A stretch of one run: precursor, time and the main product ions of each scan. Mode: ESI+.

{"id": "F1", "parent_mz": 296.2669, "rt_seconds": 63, "Mz": [142.0851, 223.1694, 278.2480, 107.0839, 109.1075, 179.1826, 177.1637, 198.9644, 143.0896, 142.0585, 205.1610, 139.0734, 222.9976, 281.2420], "RelativeIntensity": [1000, 559, 551, 449, 449, 441, 419, 419, 412, 397, 397, 383, 368, 353]}

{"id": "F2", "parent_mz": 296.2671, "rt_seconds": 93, "Mz": [142.0858, 278.2364, 257.2450, 197.1977, 252.2484, 126.0592, 153.9340, 224.1729, 93.0640, 97.0631, 155.0621, 199.1832, 212.9954, 217.9824], "RelativeIntensity": [1000, 843, 546, 537, 481, 454, 454, 454, 435, 435, 426, 417, 407, 407]}

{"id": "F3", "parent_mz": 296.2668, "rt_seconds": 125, "Mz": [142.0846, 258.2504, 278.2423, 179.1788, 243.2493, 147.9659, 170.1162, 231.9697, 121.1082, 152.9507, 197.0938, 235.1847, 168.1425, 153.0960], "RelativeIntensity": [1000, 539, 520, 487, 377, 338, 338, 338, 331, 331, 331, 325, 312, 292]}

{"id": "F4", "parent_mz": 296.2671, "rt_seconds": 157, "Mz": [142.0848, 143.0940, 134.9660, 179.1812, 97.0650, 123.0870, 115.1126, 224.1697, 141.9726, 65.0301, 96.0871, 113.0591, 139.1107, 111.0765], "RelativeIntensity": [1000, 314, 299, 283, 278, 278, 273, 263, 258, 247, 247, 247, 242, 237]}

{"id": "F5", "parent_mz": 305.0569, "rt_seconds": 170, "Mz": [303.0468, 259.9949, 261.9931, 262.9978, 260.9952, 181.0762, 182.0865, 264.0017, 151.0390, 277.0619, 173.1546, 289.0992, 165.0928, 201.0696], "RelativeIntensity": [1000, 832, 734, 244, 180, 176, 118, 84, 80, 73, 72, 70, 65, 65]}

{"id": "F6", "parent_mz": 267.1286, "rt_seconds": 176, "Mz": [184.0667, 133.0609, 161.0899, 243.0690, 135.1074, 160.0458, 209.0903, 173.0526, 122.0252, 196.1001, 249.1070, 142.0772, 177.0524, 187.0734], "RelativeIntensity": [1000, 932, 915, 898, 881, 881, 881, 831, 780, 729, 729, 711, 711, 711]}

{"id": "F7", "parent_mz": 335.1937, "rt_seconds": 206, "Mz": [259.1634, 333.2923, 134.9363, 313.1913, 169.1192, 171.1206, 180.1457, 191.0991, 135.0797, 268.9989, 136.0761, 256.2280, 115.0509, 128.0582], "RelativeIntensity": [1000, 691, 654, 654, 642, 642, 642, 642, 630, 630, 617, 580, 568, 568]}

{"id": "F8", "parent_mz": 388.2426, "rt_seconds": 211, "Mz": [372.2366, 373.2386, 358.2153, 225.1727, 125.0426, 155.0886, 357.2139, 344.1478, 386.2177, 171.1220, 169.9980, 132.1078, 307.1420, 117.0720], "RelativeIntensity": [1000, 212, 182, 118, 111, 108, 101, 94, 86, 85, 82, 81, 81, 78]}

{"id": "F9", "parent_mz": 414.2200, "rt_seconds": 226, "Mz": [396.1966, 220.0539, 187.0730, 336.2503, 358.1888, 406.7991, 232.0879, 138.0054, 105.0711, 383.1761, 207.1003, 281.1589, 355.2008, 294.1741], "RelativeIntensity": [1000, 823, 653, 500, 476, 443, 411, 403, 395, 387, 371, 371, 371, 363]}

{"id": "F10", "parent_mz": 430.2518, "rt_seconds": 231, "Mz": [366.2423, 132.9919, 82.8924, 174.0881, 79.0883, 186.0945, 238.1509, 416.2533, 251.1431, 245.1209, 413.2823, 269.0768, 288.1523, 155.2008], "RelativeIntensity": [1000, 526, 491, 465, 456, 447, 447, 447, 438, 430, 430, 421, 421, 412]}

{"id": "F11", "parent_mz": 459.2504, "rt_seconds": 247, "Mz": [381.2050, 383.2161, 399.2158, 305.1927, 441.2122, 442.2349, 339.1854, 321.1766, 427.2091, 428.2125, 161.0966, 241.1148, 382.2108, 314.1801], "RelativeIntensity": [1000, 880, 834, 684, 677, 654, 602, 594, 572, 556, 549, 549, 549, 542]}

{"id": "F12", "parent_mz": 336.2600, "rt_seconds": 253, "Mz": [334.2196, 302.1900, 166.0697, 91.0551, 106.0687, 101.0263, 126.0413, 187.1412, 244.2275, 59.9725, 312.9021, 131.0892, 133.0998, 235.1332], "RelativeIntensity": [1000, 109, 107, 72, 68, 67, 63, 63, 63, 61, 61, 60, 60, 59]}

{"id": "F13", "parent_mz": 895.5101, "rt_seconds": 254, "Mz": [459.2347, 460.2371, 383.2274, 461.2382, 427.2048, 187.1140, 384.2381, 441.2264, 321.1767, 185.0290, 381.2036, 399.2089, 229.0773, 296.1737], "RelativeIntensity": [1000, 227, 162, 82, 75, 74, 72, 72, 70, 63, 62, 61, 56, 44]}

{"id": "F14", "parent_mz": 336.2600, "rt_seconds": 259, "Mz": [173.1024, 155.0895, 105.0750, 169.1063, 334.1985, 85.0207, 91.0533, 233.9104, 195.0620, 292.6908, 326.9810, 201.1291, 191.0688, 107.0859], "RelativeIntensity": [1000, 983, 966, 966, 916, 898, 898, 898, 864, 864, 847, 831, 814, 780]}

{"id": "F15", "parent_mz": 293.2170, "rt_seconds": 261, "Mz": [142.0863, 117.0641, 180.1081, 270.0802, 137.1297, 191.0659, 291.1936, 182.1438, 95.0909, 232.0541, 161.0999, 137.0552, 243.0657, 227.1447], "RelativeIntensity": [1000, 404, 383, 362, 347, 347, 340, 333, 312, 312, 305, 291, 291, 284]}

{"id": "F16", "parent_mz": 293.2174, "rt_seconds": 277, "Mz": [142.0871, 275.2000, 137.0576, 125.0981, 185.1295, 228.0697, 209.0836, 203.1494, 93.0718, 235.2028, 107.0880, 161.1304, 230.2056, 277.1831], "RelativeIntensity": [1000, 800, 790, 600, 550, 520, 510, 500, 490, 490, 480, 480, 480, 470]}

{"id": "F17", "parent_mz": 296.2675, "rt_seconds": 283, "Mz": [142.0861, 256.1654, 277.1833, 179.1770, 294.2089, 223.1585, 97.0631, 61.9083, 98.9704, 137.0583, 125.0490, 255.1297, 151.0169, 197.2023], "RelativeIntensity": [1000, 594, 185, 177, 177, 174, 158, 148, 140, 135, 124, 124, 121, 119]}

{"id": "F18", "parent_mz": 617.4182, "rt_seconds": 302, "Mz": [331.1860, 257.1132, 332.1918, 313.1771, 188.0822, 333.1994, 191.0709, 310.2085, 245.1082, 309.2033, 614.3062, 192.0855, 251.2101, 314.1790], "RelativeIntensity": [1000, 441, 305, 195, 137, 120, 114, 109, 104, 100, 95, 92, 89, 89]}

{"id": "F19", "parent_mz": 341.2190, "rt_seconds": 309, "Mz": [339.1917, 323.2057, 263.1357, 156.9762, 210.8370, 128.9989, 311.6711, 259.1445, 339.2588, 146.0976, 156.0947, 112.9893, 148.8383, 292.2003], "RelativeIntensity": [1000, 307, 156, 151, 148, 142, 140, 137, 134, 131, 128, 123, 123, 123]}

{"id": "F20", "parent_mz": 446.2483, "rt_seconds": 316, "Mz": [336.2362, 284.2052, 174.0851, 188.1066, 268.1672, 337.2292, 352.2269, 187.0956, 383.1570, 213.1588, 254.1516, 366.2470, 278.0907, 255.1714], "RelativeIntensity": [1000, 462, 454, 370, 370, 345, 328, 298, 277, 265, 265, 260, 256, 235]}

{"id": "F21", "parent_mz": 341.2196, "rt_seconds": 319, "Mz": [339.1918, 323.2050, 113.0993, 305.1794, 203.1348, 213.0243, 309.9341, 328.8002, 159.1003, 46.9820, 218.0939, 266.0589, 215.2201, 218.1145], "RelativeIntensity": [1000, 272, 198, 198, 173, 167, 158, 158, 155, 152, 152, 152, 149, 136]}

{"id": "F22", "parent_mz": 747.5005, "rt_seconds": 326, "Mz": [385.2345, 386.2338, 325.2122, 402.2630, 745.3522, 571.4755, 454.2063, 383.1948, 380.2319, 431.1814, 374.2443, 383.2213, 330.3108, 147.9535], "RelativeIntensity": [1000, 563, 363, 110, 110, 98, 94, 92, 90, 90, 88, 87, 83, 81]}

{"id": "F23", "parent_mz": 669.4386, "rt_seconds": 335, "Mz": [357.2058, 336.2443, 230.0123, 358.2072, 118.9038, 279.2063, 151.0954, 503.2308, 600.7637, 289.1806, 337.2704, 88.9913, 579.2762, 172.0878], "RelativeIntensity": [1000, 582, 530, 522, 478, 478, 470, 443, 435, 426, 426, 417, 417, 409]}

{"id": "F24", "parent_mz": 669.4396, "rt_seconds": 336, "Mz": [336.2438, 339.1887, 231.0971, 357.2022, 379.1776, 205.0816, 541.6550, 171.0479, 282.1541, 356.1463, 248.0780, 373.2407, 413.2468, 232.1151], "RelativeIntensity": [1000, 713, 672, 639, 533, 467, 467, 451, 426, 418, 402, 385, 385, 377]}

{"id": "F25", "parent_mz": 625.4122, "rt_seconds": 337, "Mz": [357.1940, 410.3947, 514.2823, 171.0606, 253.0329, 319.2142, 318.2052, 174.0619, 291.1915, 600.6608, 231.1061, 184.1125, 371.1742, 614.2332], "RelativeIntensity": [1000, 912, 853, 824, 794, 750, 736, 721, 721, 721, 706, 691, 691, 691]}

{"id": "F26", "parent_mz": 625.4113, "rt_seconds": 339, "Mz": [136.1156, 361.1891, 502.2135, 152.9702, 295.0380, 101.9648, 171.0972, 357.1927, 543.7687, 317.2157, 510.7683, 133.1023, 554.2937, 236.1988], "RelativeIntensity": [1000, 938, 846, 800, 800, 769, 769, 739, 739, 723, 708, 677, 677, 661]}

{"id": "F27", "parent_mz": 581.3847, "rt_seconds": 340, "Mz": [188.0637, 242.2817, 114.0328, 262.1235, 218.0768, 427.1580, 105.0751, 173.9624, 579.2788, 113.0636, 234.0628, 246.1070, 575.7567, 185.0971], "RelativeIntensity": [1000, 964, 911, 911, 894, 894, 858, 840, 840, 822, 822, 822, 822, 804]}

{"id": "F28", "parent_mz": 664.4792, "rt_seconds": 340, "Mz": [647.4440, 357.1974, 371.1748, 385.2343, 192.0716, 251.1121, 289.1572, 644.0137, 277.2214, 311.2257, 341.2076, 107.0860, 358.2828, 443.9500], "RelativeIntensity": [1000, 873, 798, 785, 734, 709, 671, 671, 658, 633, 633, 620, 607, 595]}

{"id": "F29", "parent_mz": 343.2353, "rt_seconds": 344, "Mz": [325.2091, 301.2304, 224.1284, 261.1672, 139.8161, 225.1635, 295.1919, 341.2141, 229.0837, 188.9208, 198.1371, 211.1581, 165.0291, 341.1853], "RelativeIntensity": [1000, 925, 910, 849, 803, 788, 788, 788, 757, 743, 743, 743, 728, 728]}

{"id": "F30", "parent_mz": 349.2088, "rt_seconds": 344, "Mz": [171.1857, 347.2564, 292.8713, 228.9331, 347.1630, 208.0865, 148.8410, 259.1673, 274.1151, 181.1059, 143.0825, 189.1616, 246.8631, 187.0108], "RelativeIntensity": [1000, 883, 850, 800, 800, 783, 750, 716, 716, 683, 667, 667, 667, 617]}

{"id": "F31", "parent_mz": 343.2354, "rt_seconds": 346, "Mz": [341.2010, 325.2285, 326.2306, 219.8757, 209.0719, 325.2046, 123.1201, 305.2534, 201.0806, 257.2830, 303.1671, 93.0677, 185.1318, 279.0860], "RelativeIntensity": [1000, 698, 655, 535, 517, 509, 491, 448, 440, 440, 440, 414, 388, 388]}

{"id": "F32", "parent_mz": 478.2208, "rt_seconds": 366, "Mz": [344.2614, 366.2386, 345.2679, 117.0703, 297.1243, 142.0705, 342.0175, 322.2054, 250.1390, 228.1754, 268.3015, 417.1487, 159.0608, 457.1732], "RelativeIntensity": [1000, 671, 449, 443, 389, 359, 335, 329, 323, 311, 299, 299, 293, 293]}

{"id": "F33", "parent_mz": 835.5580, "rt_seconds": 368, "Mz": [429.2605, 309.2194, 369.2422, 430.2613, 310.2235, 371.2206, 173.1408, 427.2524, 199.1525, 429.0726, 370.2436, 431.2626, 309.0315, 336.2515], "RelativeIntensity": [1000, 796, 350, 264, 175, 91, 86, 79, 76, 65, 62, 61, 60, 60]}

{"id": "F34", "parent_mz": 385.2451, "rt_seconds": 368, "Mz": [317.2046, 383.2261, 344.2526, 323.1916, 99.0280, 355.1023, 199.1480, 345.1819, 224.1225, 375.2193, 152.0510, 305.1706, 357.1082, 194.0792], "RelativeIntensity": [1000, 932, 886, 830, 784, 614, 602, 591, 580, 580, 568, 568, 568, 557]}

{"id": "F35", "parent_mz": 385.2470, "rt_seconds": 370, "Mz": [317.2069, 325.2180, 327.2365, 126.8561, 166.0636, 275.1375, 337.1609, 382.3463, 175.0771, 198.1343, 171.1131, 309.1959, 312.2319, 323.1972], "RelativeIntensity": [1000, 560, 560, 552, 535, 526, 483, 457, 448, 448, 397, 397, 397, 397]}

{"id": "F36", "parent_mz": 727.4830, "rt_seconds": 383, "Mz": [427.2384, 428.2576, 336.2494, 367.2246, 199.1032, 650.3614, 273.2290, 503.2792, 163.1448, 716.7418, 161.0900, 360.1945, 337.2372, 359.2055], "RelativeIntensity": [1000, 746, 677, 515, 492, 438, 423, 400, 377, 377, 369, 369, 361, 361]}

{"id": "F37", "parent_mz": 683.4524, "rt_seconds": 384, "Mz": [371.1599, 681.5815, 449.2066, 419.1985, 359.2148, 91.0533, 681.3945, 249.1539, 343.1660, 191.0620, 252.9886, 296.1293, 345.2292, 385.2474], "RelativeIntensity": [1000, 932, 784, 770, 743, 730, 730, 703, 676, 649, 649, 649, 635, 635]}

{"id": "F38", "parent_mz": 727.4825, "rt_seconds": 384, "Mz": [437.2112, 336.2501, 315.1346, 149.0400, 428.2577, 320.2463, 427.2368, 204.1091, 256.1322, 339.1405, 363.1773, 652.0179, 174.0882, 231.8450], "RelativeIntensity": [1000, 985, 924, 894, 864, 803, 803, 773, 758, 743, 743, 743, 712, 712]}

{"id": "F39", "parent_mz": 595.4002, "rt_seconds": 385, "Mz": [97.0239, 586.8207, 163.9364, 384.2240, 510.2868, 273.1404, 315.1700, 416.2170, 286.3176, 498.0427, 107.0446, 219.1123, 306.9704, 294.1360], "RelativeIntensity": [1000, 983, 966, 933, 850, 833, 817, 800, 783, 783, 767, 767, 767, 750]}

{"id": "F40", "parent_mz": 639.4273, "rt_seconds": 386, "Mz": [235.1253, 346.2697, 163.1475, 121.0576, 344.2514, 302.1220, 634.9590, 317.1996, 394.0151, 247.0099, 229.1860, 305.9532, 577.0796, 200.1592], "RelativeIntensity": [1000, 579, 558, 537, 537, 516, 505, 495, 495, 474, 463, 463, 463, 453]}

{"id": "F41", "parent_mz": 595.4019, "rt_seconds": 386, "Mz": [301.1404, 493.2576, 251.1182, 184.1045, 358.1807, 403.7814, 592.4282, 114.0391, 503.2620, 334.2216, 429.2249, 200.1001, 309.8716, 509.2587], "RelativeIntensity": [1000, 785, 721, 709, 709, 709, 645, 633, 620, 595, 595, 582, 582, 582]}

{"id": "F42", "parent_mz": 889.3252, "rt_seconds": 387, "Mz": [485.0406, 447.0664, 483.0414, 427.2441, 449.0658, 487.0373, 484.0446, 450.0660, 448.0696, 307.2032, 486.0481, 367.2245, 428.2488, 451.0580], "RelativeIntensity": [1000, 896, 832, 698, 592, 392, 314, 275, 258, 238, 232, 195, 191, 180]}

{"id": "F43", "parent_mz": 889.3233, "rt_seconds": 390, "Mz": [427.2444, 485.0370, 449.0647, 447.0677, 483.0432, 428.2490, 367.2269, 487.0386, 451.0608, 429.2582, 486.0438, 448.0652, 307.2067, 450.0742], "RelativeIntensity": [1000, 635, 485, 453, 443, 417, 291, 160, 152, 146, 144, 113, 109, 98]}

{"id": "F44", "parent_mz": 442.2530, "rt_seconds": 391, "Mz": [134.0569, 323.1940, 324.2086, 316.1852, 326.2149, 383.2198, 237.1756, 217.1930, 330.1882, 315.1774, 421.3042, 260.0748, 324.3125, 169.0960], "RelativeIntensity": [1000, 936, 873, 721, 709, 671, 645, 633, 607, 595, 595, 582, 582, 569]}

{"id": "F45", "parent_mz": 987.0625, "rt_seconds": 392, "Mz": [489.0029, 487.0059, 490.9995, 490.0013, 415.0557, 389.1075, 417.0399, 427.0762, 526.9842, 391.1107, 309.0119, 488.0078, 353.1304, 401.0378], "RelativeIntensity": [1000, 634, 487, 368, 318, 159, 151, 147, 147, 138, 109, 109, 107, 107]}

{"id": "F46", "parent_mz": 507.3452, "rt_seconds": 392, "Mz": [220.0885, 200.1085, 219.0961, 133.0999, 445.0447, 360.2339, 322.2226, 296.0403, 367.2051, 155.0671, 428.2523, 200.0888, 230.1058, 134.0949], "RelativeIntensity": [1000, 964, 835, 761, 624, 596, 505, 496, 459, 440, 440, 431, 422, 404]}

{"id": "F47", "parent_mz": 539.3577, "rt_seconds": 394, "Mz": [289.1469, 307.1579, 308.1582, 290.1480, 309.1635, 237.0805, 291.1876, 539.3499, 149.1348, 376.3187, 409.2104, 242.7650, 165.1313, 476.4130], "RelativeIntensity": [1000, 464, 206, 139, 73, 66, 54, 53, 51, 50, 47, 46, 46, 46]}

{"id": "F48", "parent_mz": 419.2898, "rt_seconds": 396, "Mz": [289.1418, 359.2058, 385.2279, 234.1508, 287.2377, 359.2662, 107.9733, 151.1540, 161.1292, 249.9935, 351.2798, 340.8543, 149.1251, 178.0999], "RelativeIntensity": [1000, 827, 827, 747, 707, 707, 693, 693, 667, 667, 667, 640, 627, 627]}

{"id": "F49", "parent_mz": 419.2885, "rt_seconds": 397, "Mz": [385.2256, 238.9412, 377.6983, 108.0912, 175.1561, 417.2389, 333.2038, 307.2567, 280.7348, 350.1880, 207.1000, 251.1435, 187.1414, 254.0472], "RelativeIntensity": [1000, 519, 511, 496, 489, 436, 421, 413, 406, 399, 391, 391, 383, 361]}

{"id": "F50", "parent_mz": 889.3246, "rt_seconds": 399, "Mz": [427.2451, 428.2463, 447.0705, 367.2253, 483.0460, 449.0630, 485.0386, 307.2032, 368.2285, 426.2296, 487.0452, 159.1135, 486.0442, 451.0594], "RelativeIntensity": [1000, 299, 233, 226, 216, 211, 190, 173, 142, 98, 89, 87, 82, 74]}

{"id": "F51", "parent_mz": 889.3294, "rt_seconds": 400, "Mz": [427.2442, 367.2266, 428.2477, 307.2024, 447.0697, 483.0459, 485.0444, 368.2249, 429.2540, 308.2092, 449.0613, 369.2310, 430.2562, 488.0468], "RelativeIntensity": [1000, 380, 269, 180, 174, 151, 108, 97, 96, 85, 62, 56, 46, 46]}

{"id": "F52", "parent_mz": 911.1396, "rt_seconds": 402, "Mz": [449.0577, 413.0856, 485.0410, 451.0572, 483.0427, 447.0675, 415.0730, 484.0513, 449.2854, 454.2619, 452.2641, 450.0597, 485.0033, 414.0922], "RelativeIntensity": [1000, 652, 421, 411, 357, 329, 280, 204, 157, 146, 125, 120, 118, 97]}

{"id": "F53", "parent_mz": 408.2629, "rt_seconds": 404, "Mz": [295.1607, 223.1523, 285.2212, 271.1625, 406.2391, 219.0861, 129.0602, 136.1157, 218.1562, 308.0633, 246.1258, 304.3091, 356.2040, 260.1488], "RelativeIntensity": [1000, 619, 509, 500, 500, 491, 483, 458, 458, 449, 441, 441, 441, 432]}

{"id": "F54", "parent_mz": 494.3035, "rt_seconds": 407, "Mz": [276.1209, 216.0980, 277.1255, 271.1648, 265.1498, 250.0993, 462.2616, 476.2761, 283.1584, 311.1472, 208.0953, 194.1161, 278.1165, 266.1523], "RelativeIntensity": [1000, 195, 119, 105, 88, 76, 70, 68, 58, 46, 42, 41, 38, 36]}

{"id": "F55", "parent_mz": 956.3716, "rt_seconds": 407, "Mz": [494.2869, 276.1205, 495.2933, 277.1237, 449.0669, 447.0659, 496.2996, 451.0702, 485.0409, 487.0446, 476.2811, 195.0854, 495.2336, 208.0914], "RelativeIntensity": [1000, 457, 268, 180, 92, 89, 89, 81, 67, 59, 50, 46, 43, 39]}

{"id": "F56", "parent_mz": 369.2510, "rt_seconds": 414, "Mz": [239.1566, 289.1525, 325.1815, 164.0818, 246.1506, 271.3194, 297.9509, 97.0064, 367.2159, 166.0716, 322.8947, 117.0727, 136.0204, 139.0734], "RelativeIntensity": [1000, 1000, 1000, 982, 964, 910, 910, 857, 857, 839, 839, 821, 804, 804]}

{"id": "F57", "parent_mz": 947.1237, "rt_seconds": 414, "Mz": [485.0395, 447.0666, 483.0387, 449.0636, 487.0351, 484.0410, 448.0703, 486.0446, 450.0616, 452.0739, 451.0621, 488.0407, 425.0767, 241.0737], "RelativeIntensity": [1000, 978, 876, 807, 704, 364, 221, 204, 191, 150, 141, 126, 99, 91]}

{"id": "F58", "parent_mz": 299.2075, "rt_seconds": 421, "Mz": [297.2592, 131.0915, 180.1952, 195.1396, 257.2514, 136.9946, 143.0895, 111.0431, 136.1155, 178.1556, 185.1239, 191.1787, 297.1679, 296.2537], "RelativeIntensity": [1000, 397, 362, 362, 355, 348, 348, 341, 341, 341, 341, 341, 341, 334]}

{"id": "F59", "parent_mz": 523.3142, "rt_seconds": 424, "Mz": [332.1675, 222.0925, 333.1693, 224.1088, 334.1691, 170.0570, 182.0616, 314.1476, 145.1003, 133.0971, 163.1181, 521.3184, 168.0412, 121.0631], "RelativeIntensity": [1000, 425, 304, 263, 233, 215, 202, 194, 187, 182, 176, 174, 159, 156]}

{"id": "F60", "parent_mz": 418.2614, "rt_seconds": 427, "Mz": [341.1654, 118.0760, 95.0287, 272.1018, 358.1388, 239.1747, 359.1791, 378.7350, 105.0698, 171.1229, 207.0310, 347.2180, 415.3644, 309.2094], "RelativeIntensity": [1000, 964, 929, 929, 911, 893, 839, 839, 822, 822, 803, 803, 803, 786]}

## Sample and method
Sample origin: Cyanobacteria
MS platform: maXis
Method: maXis instrument
Data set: Cyanobacterial collection Plate31
MassIVE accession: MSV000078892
